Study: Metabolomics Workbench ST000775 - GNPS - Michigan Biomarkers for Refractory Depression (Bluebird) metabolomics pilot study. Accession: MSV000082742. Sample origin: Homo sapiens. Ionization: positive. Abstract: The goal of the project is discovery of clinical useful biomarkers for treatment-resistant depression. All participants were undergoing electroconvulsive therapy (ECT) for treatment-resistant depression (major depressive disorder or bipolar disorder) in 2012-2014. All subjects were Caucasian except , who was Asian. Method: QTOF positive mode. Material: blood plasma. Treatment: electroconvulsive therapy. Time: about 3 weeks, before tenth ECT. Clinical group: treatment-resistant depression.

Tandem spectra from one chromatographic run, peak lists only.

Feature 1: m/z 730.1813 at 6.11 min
  184.073 ; intensité 999
  185.075 ; intensité 111

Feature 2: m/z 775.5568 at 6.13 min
  184.077 ; intensité 123
  185.074 ; intensité 17
  478.322 ; intensité 55
  522.525 ; intensité 13
  523.541 ; intensité 22
  550.323 ; intensité 44
  551.342 ; intensité 13
  595.651 ; intensité 18
  616.175 ; intensité 33
  623.514 ; intensité 21
  624.497 ; intensité 14
  640.426 ; intensité 14
  645.459 ; intensité 19
  647.418 ; intensité 19
  717.587 ; intensité 320
  748.609 ; intensité 46
  770.578 ; intensité 73
  775.554 ; intensité 999

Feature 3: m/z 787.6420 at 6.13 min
  184.073 ; intensité 314
  727.575 ; intensité 172
  729.589 ; intensité 999

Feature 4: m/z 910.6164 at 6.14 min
  645.478 ; intensité 116
  769.478 ; intensité 229
  828.549 ; intensité 999

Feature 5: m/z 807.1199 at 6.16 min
  125.000 ; intensité 76
  184.074 ; intensité 999
  185.076 ; intensité 112
  803.979 ; intensité 45

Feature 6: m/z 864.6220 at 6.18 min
  184.074 ; intensité 119
  806.565 ; intensité 999
  864.620 ; intensité 117

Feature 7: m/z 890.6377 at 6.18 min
  184.073 ; intensité 114
  832.581 ; intensité 999
  890.632 ; intensité 185

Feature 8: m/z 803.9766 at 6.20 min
  184.073 ; intensité 784
  185.076 ; intensité 95
  621.491 ; intensité 75
  745.476 ; intensité 90
  745.554 ; intensité 47
  782.568 ; intensité 806
  783.566 ; intensité 999
  784.578 ; intensité 313

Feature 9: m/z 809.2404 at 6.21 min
  184.073 ; intensité 999
  185.076 ; intensité 254
  186.078 ; intensité 119
  806.983 ; intensité 44

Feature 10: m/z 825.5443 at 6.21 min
  184.074 ; intensité 65
  185.078 ; intensité 7
  350.172 ; intensité 9
  367.183 ; intensité 11
  478.325 ; intensité 137
  550.329 ; intensité 89
  569.302 ; intensité 14
  623.509 ; intensité 40
  640.269 ; intensité 9
  661.418 ; intensité 16
  661.921 ; intensité 7
  697.416 ; intensité 24
  697.447 ; intensité 26
  697.920 ; intensité 12
  766.476 ; intensité 10
  766.538 ; intensité 31
  767.568 ; intensité 182
  785.428 ; intensité 20
  785.452 ; intensité 35
  806.539 ; intensité 17
  806.577 ; intensité 41
  807.559 ; intensité 14
  807.585 ; intensité 17
  808.580 ; intensité 23
  809.602 ; intensité 13
  822.914 ; intensité 14
  825.543 ; intensité 999

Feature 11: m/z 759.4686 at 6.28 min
  86.098 ; intensité 43
  125.000 ; intensité 109
  184.073 ; intensité 999
  184.851 ; intensité 54
  184.962 ; intensité 65
  185.075 ; intensité 356
  496.339 ; intensité 46
  497.342 ; intensité 55
  757.140 ; intensité 193

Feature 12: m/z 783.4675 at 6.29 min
  125.000 ; intensité 83
  184.073 ; intensité 999
  184.963 ; intensité 56
  185.076 ; intensité 368
  781.060 ; intensité 168
